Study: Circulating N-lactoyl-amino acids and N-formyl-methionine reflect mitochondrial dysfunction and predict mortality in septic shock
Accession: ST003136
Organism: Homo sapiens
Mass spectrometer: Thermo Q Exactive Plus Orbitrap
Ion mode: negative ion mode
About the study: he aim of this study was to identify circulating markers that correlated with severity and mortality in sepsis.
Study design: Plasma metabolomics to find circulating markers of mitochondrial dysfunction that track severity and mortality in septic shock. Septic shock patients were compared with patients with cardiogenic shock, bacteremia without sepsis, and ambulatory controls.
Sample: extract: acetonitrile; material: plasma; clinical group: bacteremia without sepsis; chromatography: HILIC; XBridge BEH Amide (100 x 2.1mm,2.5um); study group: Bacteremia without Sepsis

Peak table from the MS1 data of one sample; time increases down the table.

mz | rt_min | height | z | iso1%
230.964 | 3.17 | 7.6e4 | - | -
195.087 | 3.17 | 5.3e4 | - | -
268.920 | 3.17 | 5.1e4 | - | -
82.030 | 3.17 | 4.9e4 | - | -
306.893 | 3.17 | 4.2e4 | - | -
188.035 | 3.19 | 6.4e5 | 1 | 14
255.135 | 3.19 | 6.2e5 | 1 | 15
108.902 | 3.19 | 6.1e5 | - | -
154.881 | 3.19 | 4.7e5 | - | -
294.993 | 3.19 | 4.4e5 | - | -
123.902 | 3.19 | 3.6e5 | - | -
167.837 | 3.19 | 3.3e5 | - | -
85.030 | 3.19 | 3.2e5 | - | -
169.834 | 3.19 | 3.2e5 | - | -
208.845 | 3.19 | 3.1e5 | - | -
92.026 | 3.19 | 3.0e5 | - | -
581.241 | 3.19 | 2.1e5 | 1 | 28
110.025 | 3.19 | 2.1e5 | - | -
186.056 | 3.19 | 2.1e5 | - | -
343.995 | 3.19 | 1.7e5 | - | -
158.871 | 3.19 | 1.7e5 | - | -
197.068 | 3.19 | 1.5e5 | - | -
281.023 | 3.19 | 1.4e5 | - | -
281.020 | 3.19 | 1.4e5 | - | -
144.045 | 3.19 | 1.4e5 | - | -
160.868 | 3.19 | 1.3e5 | - | -
293.998 | 3.19 | 1.2e5 | - | -
166.860 | 3.19 | 1.2e5 | - | -
476.183 | 3.19 | 1.2e5 | - | -
142.066 | 3.19 | 1.2e5 | - | -
125.900 | 3.19 | 1.2e5 | - | -
137.892 | 3.19 | 1.2e5 | - | -
202.072 | 3.19 | 1.2e5 | - | -
228.966 | 3.19 | 1.1e5 | - | -
224.819 | 3.19 | 1.1e5 | - | -
194.906 | 3.19 | 1.1e5 | - | -
507.224 | 3.19 | 1.0e5 | - | -
200.056 | 3.19 | 1.0e5 | - | -
152.035 | 3.19 | 9.2e4 | - | -
384.718 | 3.19 | 9.2e4 | - | -
228.813 | 3.19 | 9.0e4 | - | -
296.617 | 3.19 | 8.9e4 | - | -
617.217 | 3.19 | 7.9e4 | - | -
236.057 | 3.19 | 7.9e4 | - | -
346.150 | 3.19 | 7.7e4 | - | -
302.899 | 3.19 | 7.2e4 | - | -
92.925 | 3.19 | 7.2e4 | - | -
178.042 | 3.19 | 7.1e4 | - | -
484.284 | 3.19 | 6.9e4 | - | -
140.035 | 3.19 | 6.6e4 | - | -
280.938 | 3.19 | 6.3e4 | - | -
442.142 | 3.19 | 6.1e4 | - | -
277.096 | 3.19 | 6.1e4 | - | -
135.971 | 3.19 | 6.0e4 | - | -
281.115 | 3.19 | 4.9e4 | - | -
273.038 | 3.19 | 4.8e4 | - | -
388.713 | 3.19 | 4.6e4 | - | -
173.829 | 3.19 | 4.6e4 | - | -
160.936 | 3.19 | 3.5e4 | - | -
208.935 | 3.21 | 7.9e5 | - | -
369.083 | 3.21 | 5.2e5 | 1 | 21
315.042 | 3.21 | 4.7e5 | 1 | 10
210.842 | 3.21 | 4.3e5 | - | -
220.971 | 3.21 | 4.2e5 | - | -
280.037 | 3.21 | 4.1e5 | - | -
266.804 | 3.21 | 4.0e5 | - | -
110.899 | 3.21 | 4.0e5 | - | -
136.028 | 3.21 | 2.4e5 | - | -
212.839 | 3.21 | 2.3e5 | - | -
366.103 | 3.21 | 2.1e5 | 1 | 27
149.045 | 3.21 | 2.0e5 | - | -
286.772 | 3.21 | 1.6e5 | - | -
371.105 | 3.21 | 1.6e5 | - | -
171.832 | 3.21 | 1.6e5 | - | -
313.120 | 3.21 | 1.5e5 | - | -
226.816 | 3.21 | 1.3e5 | - | -
300.068 | 3.21 | 1.1e5 | - | -
344.730 | 3.21 | 1.1e5 | - | -
161.842 | 3.21 | 1.0e5 | - | -
342.734 | 3.21 | 1.0e5 | - | -
625.360 | 3.21 | 9.8e4 | - | -
149.987 | 3.21 | 9.8e4 | - | -
182.032 | 3.21 | 9.3e4 | - | -
175.025 | 3.21 | 9.2e4 | - | -
257.043 | 3.21 | 8.4e4 | - | -
112.896 | 3.21 | 7.7e4 | - | -
757.273 | 3.21 | 7.7e4 | - | -
246.044 | 3.21 | 7.2e4 | - | -
367.156 | 3.21 | 6.9e4 | - | -
221.970 | 3.21 | 6.8e4 | - | -
309.102 | 3.21 | 6.8e4 | - | -
340.737 | 3.21 | 6.7e4 | - | -
197.032 | 3.21 | 6.4e4 | - | -
92.931 | 3.21 | 6.4e4 | - | -
458.651 | 3.21 | 5.3e4 | - | -
204.030 | 3.21 | 5.2e4 | - | -
300.749 | 3.21 | 5.0e4 | - | -
122.976 | 3.21 | 4.6e4 | - | -
130.996 | 3.21 | 4.6e4 | - | -
187.134 | 3.21 | 4.5e4 | - | -
199.011 | 3.21 | 4.5e4 | - | -
70.261 | 3.21 | 4.4e4 | - | -
445.254 | 3.21 | 4.3e4 | - | -
495.296 | 3.21 | 3.8e4 | - | -
303.048 | 3.21 | 3.6e4 | - | -
153.031 | 3.21 | 3.4e4 | - | -
214.028 | 3.23 | 5.8e5 | 1 | 18
268.801 | 3.23 | 5.4e5 | - | -
270.798 | 3.23 | 3.8e5 | - | -
257.078 | 3.23 | 2.6e5 | - | -
284.775 | 3.23 | 2.3e5 | - | -
328.757 | 3.23 | 1.8e5 | - | -
383.013 | 3.23 | 1.6e5 | - | -
257.151 | 3.23 | 1.5e5 | - | -
282.778 | 3.23 | 1.5e5 | - | -
311.070 | 3.23 | 1.4e5 | - | -
166.984 | 3.23 | 1.3e5 | - | -
369.119 | 3.23 | 1.2e5 | - | -
344.157 | 3.23 | 1.2e5 | 2 | 50
282.033 | 3.23 | 1.2e5 | - | -
272.795 | 3.23 | 1.2e5 | - | -
231.028 | 3.23 | 1.2e5 | - | -
271.041 | 3.23 | 1.2e5 | - | -
324.762 | 3.23 | 1.1e5 | - | -
398.105 | 3.23 | 1.1e5 | - | -
639.307 | 3.23 | 9.7e4 | - | -
147.030 | 3.23 | 8.6e4 | - | -
291.075 | 3.23 | 7.2e4 | - | -
330.754 | 3.23 | 7.1e4 | - | -
331.683 | 3.23 | 7.0e4 | - | -
182.046 | 3.23 | 6.8e4 | - | -
288.770 | 3.23 | 6.7e4 | - | -
134.047 | 3.23 | 6.3e4 | - | -
595.386 | 3.23 | 6.2e4 | - | -
245.139 | 3.23 | 5.7e4 | - | -
92.931 | 3.23 | 5.5e4 | - | -
327.067 | 3.23 | 5.5e4 | - | -
170.829 | 3.23 | 5.4e4 | - | -
211.061 | 3.23 | 5.2e4 | - | -
346.728 | 3.23 | 5.0e4 | - | -
233.025 | 3.23 | 4.5e4 | - | -
192.088 | 3.23 | 4.3e4 | - | -
104.026 | 3.23 | 3.6e4 | - | -
132.030 | 3.23 | 3.2e4 | - | -
83.014 | 3.23 | 2.9e4 | - | -
117.019 | 3.25 | 6.6e5 | - | -
193.062 | 3.25 | 6.0e5 | 1 | 13
526.248 | 3.25 | 5.1e5 | 1 | 30
221.030 | 3.25 | 4.7e5 | - | -
98.967 | 3.25 | 4.6e5 | - | -
134.061 | 3.25 | 4.1e5 | - | -
210.932 | 3.25 | 3.1e5 | - | -
217.027 | 3.25 | 3.0e5 | - | -
219.037 | 3.25 | 2.5e5 | - | -
113.049 | 3.25 | 2.5e5 | - | -
71.014 | 3.25 | 2.2e5 | - | -
158.939 | 3.25 | 2.0e5 | - | -
326.759 | 3.25 | 1.7e5 | - | -
222.968 | 3.25 | 1.7e5 | - | -
261.087 | 3.25 | 1.5e5 | - | -
149.025 | 3.25 | 1.5e5 | - | -
275.036 | 3.25 | 1.5e5 | - | -
188.093 | 3.25 | 1.4e5 | - | -
302.065 | 3.25 | 1.4e5 | 1 | 33
170.997 | 3.25 | 1.3e5 | - | -
329.152 | 3.25 | 1.1e5 | - | -
258.992 | 3.25 | 1.1e5 | - | -
443.257 | 3.25 | 1.0e5 | - | -
267.109 | 3.25 | 9.4e4 | - | -
301.051 | 3.25 | 9.4e4 | - | -
386.716 | 3.25 | 9.2e4 | - | -
468.188 | 3.25 | 8.8e4 | - | -
182.028 | 3.25 | 8.3e4 | - | -
220.061 | 3.25 | 8.3e4 | - | -
200.986 | 3.25 | 8.0e4 | - | -
186.077 | 3.25 | 7.8e4 | - | -
400.692 | 3.25 | 7.8e4 | - | -
373.102 | 3.25 | 7.4e4 | - | -
473.157 | 3.25 | 7.3e4 | - | -
342.078 | 3.25 | 7.2e4 | - | -
179.048 | 3.25 | 6.7e4 | - | -
245.012 | 3.25 | 6.4e4 | - | -
402.689 | 3.25 | 6.0e4 | - | -
382.161 | 3.25 | 5.8e4 | - | -
444.674 | 3.25 | 5.0e4 | - | -
122.036 | 3.25 | 4.7e4 | - | -
763.319 | 3.25 | 4.7e4 | - | -
479.302 | 3.25 | 4.6e4 | - | -
119.050 | 3.25 | 4.6e4 | - | -
165.838 | 3.25 | 4.5e4 | - | -
118.970 | 3.25 | 4.1e4 | - | -
176.039 | 3.27 | 7.8e5 | - | -
166.835 | 3.27 | 6.9e5 | - | -
190.054 | 3.27 | 4.5e5 | - | -
132.868 | 3.27 | 4.3e5 | - | -
135.895 | 3.27 | 3.6e5 | - | -
195.103 | 3.27 | 3.4e5 | - | -
265.061 | 3.27 | 3.2e5 | - | -
168.832 | 3.27 | 2.9e5 | - | -
161.009 | 3.27 | 2.2e5 | - | -
132.900 | 3.27 | 1.7e5 | - | -
292.071 | 3.27 | 1.5e5 | - | -
364.173 | 3.27 | 1.4e5 | - | -
219.024 | 3.27 | 1.1e5 | - | -
175.001 | 3.27 | 9.7e4 | - | -
159.845 | 3.27 | 9.0e4 | - | -
262.060 | 3.27 | 8.8e4 | - | -
172.098 | 3.27 | 8.3e4 | - | -
145.014 | 3.27 | 8.3e4 | - | -
334.118 | 3.27 | 8.1e4 | - | -
184.005 | 3.27 | 7.7e4 | - | -
273.057 | 3.27 | 7.0e4 | - | -
159.030 | 3.27 | 7.0e4 | - | -
221.053 | 3.27 | 6.4e4 | - | -
222.077 | 3.27 | 6.2e4 | - | -
243.027 | 3.27 | 6.0e4 | - | -
311.912 | 3.27 | 5.8e4 | - | -
324.676 | 3.27 | 5.4e4 | - | -
793.250 | 3.27 | 5.4e4 | - | -
241.030 | 3.27 | 5.4e4 | - | -
134.038 | 3.27 | 5.3e4 | - | -
460.648 | 3.27 | 5.3e4 | - | -
267.135 | 3.27 | 5.3e4 | - | -
257.176 | 3.27 | 5.2e4 | - | -
249.088 | 3.27 | 5.0e4 | - | -
243.046 | 3.27 | 4.9e4 | - | -
199.007 | 3.27 | 4.9e4 | - | -
127.897 | 3.27 | 4.7e4 | - | -
291.084 | 3.27 | 4.6e4 | - | -
156.043 | 3.27 | 4.1e4 | - | -
255.087 | 3.27 | 4.1e4 | - | -
294.179 | 3.27 | 3.4e4 | - | -
245.061 | 3.29 | 3.3e5 | - | -
162.839 | 3.29 | 3.0e5 | 1 | 17
160.842 | 3.29 | 3.0e5 | - | -
197.046 | 3.29 | 1.3e5 | - | -
278.975 | 3.29 | 1.1e5 | - | -
151.022 | 3.29 | 6.8e4 | - | -
173.968 | 3.29 | 4.8e4 | - | -
178.034 | 3.29 | 3.4e4 | - | -
276.978 | 3.31 | 2.7e5 | - | -
312.909 | 3.31 | 2.6e5 | 1 | 25
200.035 | 3.31 | 2.1e5 | - | -
135.045 | 3.31 | 2.0e5 | - | -
283.109 | 3.31 | 1.6e5 | - | -
277.090 | 3.31 | 9.6e4 | - | -
202.032 | 3.31 | 8.0e4 | - | -
209.934 | 3.31 | 7.6e4 | - | -
250.982 | 3.31 | 7.1e4 | - | -
107.050 | 3.31 | 5.6e4 | - | -
277.978 | 3.31 | 5.1e4 | - | -
202.961 | 3.31 | 5.0e4 | - | -
225.065 | 3.31 | 3.8e4 | - | -
164.058 | 3.33 | 7.8e5 | 1 | 8
330.919 | 3.33 | 5.9e5 | 1 | 21
209.034 | 3.33 | 2.0e5 | - | -
254.939 | 3.33 | 2.0e5 | - | -
173.057 | 3.33 | 1.6e5 | - | -
329.923 | 3.33 | 1.3e5 | - | -
211.031 | 3.33 | 7.6e4 | - | -
275.982 | 3.33 | 5.2e4 | - | -
249.034 | 3.33 | 3.4e4 | - | -
155.046 | 3.33 | 3.4e4 | - | -
222.991 | 3.33 | 3.2e4 | - | -
300.968 | 3.33 | 3.1e4 | - | -
260.918 | 3.33 | 3.1e4 | - | -
211.049 | 3.35 | 2.5e5 | - | -
213.046 | 3.35 | 7.5e4 | - | -
214.997 | 3.35 | 5.6e4 | - | -
259.921 | 3.35 | 5.4e4 | - | -
236.928 | 3.35 | 4.3e4 | - | -
348.090 | 3.35 | 3.8e4 | - | -
346.093 | 3.37 | 1.2e5 | - | -
276.932 | 3.37 | 1.1e5 | - | -
257.925 | 3.37 | 6.4e4 | - | -
367.055 | 3.37 | 4.1e4 | - | -
336.899 | 3.37 | 2.9e4 | - | -
258.921 | 3.39 | 2.7e5 | - | -
310.116 | 3.39 | 1.0e5 | - | -
385.029 | 3.39 | 3.8e4 | - | -
245.078 | 3.41 | 2.2e5 | 1 | 10
276.055 | 3.41 | 5.7e4 | - | -
232.925 | 3.41 | 5.0e4 | - | -
550.246 | 3.41 | 4.0e4 | - | -
158.119 | 3.41 | 3.9e4 | - | -
305.099 | 3.41 | 3.6e4 | - | -
286.912 | 3.41 | 3.6e4 | - | -
242.985 | 3.41 | 3.3e4 | - | -
185.022 | 3.43 | 3.2e5 | - | -
337.168 | 3.43 | 1.4e5 | - | -
162.042 | 3.43 | 4.1e4 | - | -
343.149 | 3.45 | 1.3e5 | - | -
187.019 | 3.45 | 1.2e5 | - | -
193.013 | 3.45 | 8.1e4 | - | -
253.019 | 3.45 | 7.5e4 | - | -
305.055 | 3.47 | 5.4e5 | 1 | 13
301.121 | 3.47 | 1.4e5 | 2 | 33
114.031 | 3.47 | 1.1e5 | - | -
91.030 | 3.47 | 8.6e4 | - | -
97.005 | 3.47 | 6.1e4 | - | -
248.024 | 3.47 | 5.0e4 | - | -
338.691 | 3.47 | 2.9e4 | - | -
363.165 | 3.49 | 6.1e4 | 2 | 35
619.289 | 3.51 | 6.2e5 | 1 | 33
356.175 | 3.51 | 3.5e5 | 2 | 42
599.321 | 3.51 | 1.6e5 | 1 | 25
151.040 | 3.51 | 1.4e5 | - | -
374.164 | 3.51 | 6.2e4 | - | -
331.684 | 3.51 | 5.9e4 | 2 | 35
643.289 | 3.51 | 4.0e4 | - | -
337.683 | 3.51 | 3.3e4 | - | -
597.305 | 3.53 | 9.7e4 | - | -
200.951 | 3.53 | 8.6e4 | - | -
411.108 | 3.53 | 3.4e4 | - | -
334.144 | 3.53 | 2.9e4 | - | -
344.157 | 3.55 | 3.2e5 | 2 | 43
215.015 | 3.55 | 2.2e5 | - | -
595.289 | 3.55 | 2.1e5 | - | -
324.676 | 3.55 | 1.0e5 | - | -
217.012 | 3.55 | 7.9e4 | - | -
318.676 | 3.55 | 4.4e4 | - | -
300.113 | 3.55 | 3.8e4 | - | -
332.077 | 3.58 | 5.1e4 | - | -
303.082 | 3.58 | 5.1e4 | - | -
330.676 | 3.60 | 9.3e4 | - | -
218.941 | 3.60 | 3.6e4 | - | -
204.030 | 3.60 | 3.2e4 | - | -
264.626 | 3.62 | 6.2e5 | 2 | 43
128.035 | 3.62 | 4.5e5 | - | -
364.173 | 3.62 | 4.3e5 | 2 | 42
550.246 | 3.62 | 3.1e5 | - | -
281.617 | 3.62 | 2.6e5 | - | -
197.958 | 3.62 | 2.1e5 | - | -
739.803 | 3.62 | 2.0e5 | - | -
343.149 | 3.62 | 2.0e5 | 2 | 40
180.053 | 3.62 | 2.0e5 | - | -
352.155 | 3.62 | 1.8e5 | 2 | 33
144.970 | 3.62 | 1.6e5 | - | -
317.668 | 3.62 | 1.5e5 | 2 | 39
217.062 | 3.62 | 9.5e4 | - | -
382.161 | 3.62 | 7.5e4 | - | -
311.668 | 3.62 | 5.8e4 | - | -
302.928 | 3.62 | 5.2e4 | - | -
694.001 | 3.62 | 4.7e4 | - | -
275.104 | 3.62 | 4.4e4 | - | -
138.988 | 3.62 | 4.1e4 | - | -
426.988 | 3.62 | 3.6e4 | - | -
281.123 | 3.62 | 3.4e4 | - | -
944.510 | 3.62 | 3.0e4 | - | -
350.088 | 3.64 | 1.5e5 | - | -
197.973 | 3.64 | 1.3e5 | - | -
199.954 | 3.64 | 1.1e5 | - | -
167.035 | 3.64 | 1.0e5 | - | -
282.615 | 3.64 | 1.0e5 | - | -
476.183 | 3.64 | 9.5e4 | - | -
261.613 | 3.64 | 8.1e4 | 2 | 47
99.926 | 3.64 | 8.1e4 | - | -
252.088 | 3.64 | 7.7e4 | - | -
303.233 | 3.64 | 6.3e4 | - | -
695.999 | 3.64 | 5.7e4 | - | -
741.799 | 3.64 | 5.7e4 | - | -
303.980 | 3.64 | 3.4e4 | - | -
124.991 | 3.66 | 8.4e5 | - | -
611.380 | 3.66 | 6.0e5 | 1 | 39
140.976 | 3.66 | 5.5e5 | 1 | 9
139.985 | 3.66 | 5.3e5 | - | -
195.976 | 3.66 | 2.9e5 | - | -
323.668 | 3.66 | 2.1e5 | 2 | 27
125.946 | 3.66 | 1.4e5 | - | -
91.051 | 3.66 | 9.1e4 | - | -
108.920 | 3.66 | 8.4e4 | - | -
288.779 | 3.66 | 7.6e4 | - | -
138.056 | 3.66 | 6.7e4 | - | -
836.675 | 3.66 | 6.5e4 | - | -
185.082 | 3.66 | 6.0e4 | - | -
354.986 | 3.66 | 5.8e4 | - | -
838.671 | 3.66 | 5.6e4 | - | -
498.990 | 3.66 | 5.5e4 | - | -
356.983 | 3.66 | 4.8e4 | - | -
311.162 | 3.66 | 4.6e4 | - | -
126.020 | 3.66 | 4.3e4 | - | -
329.668 | 3.66 | 3.7e4 | - | -
783.671 | 3.66 | 3.4e4 | - | -
117.019 | 3.68 | 8.2e5 | - | -
128.035 | 3.68 | 7.9e5 | - | -
168.030 | 3.68 | 6.7e5 | - | -
296.617 | 3.68 | 6.7e5 | 2 | 26
264.101 | 3.68 | 5.2e5 | - | -
112.986 | 3.68 | 4.0e5 | - | -
74.025 | 3.68 | 3.9e5 | - | -
87.973 | 3.68 | 3.7e5 | - | -
127.051 | 3.68 | 3.4e5 | - | -
119.045 | 3.68 | 3.3e5 | - | -
105.019 | 3.68 | 3.1e5 | - | -
89.970 | 3.68 | 2.7e5 | - | -
193.979 | 3.68 | 2.3e5 | - | -
130.051 | 3.68 | 2.1e5 | - | -
126.031 | 3.68 | 2.0e5 | - | -
258.992 | 3.68 | 1.6e5 | - | -
335.152 | 3.68 | 1.5e5 | 2 | 28
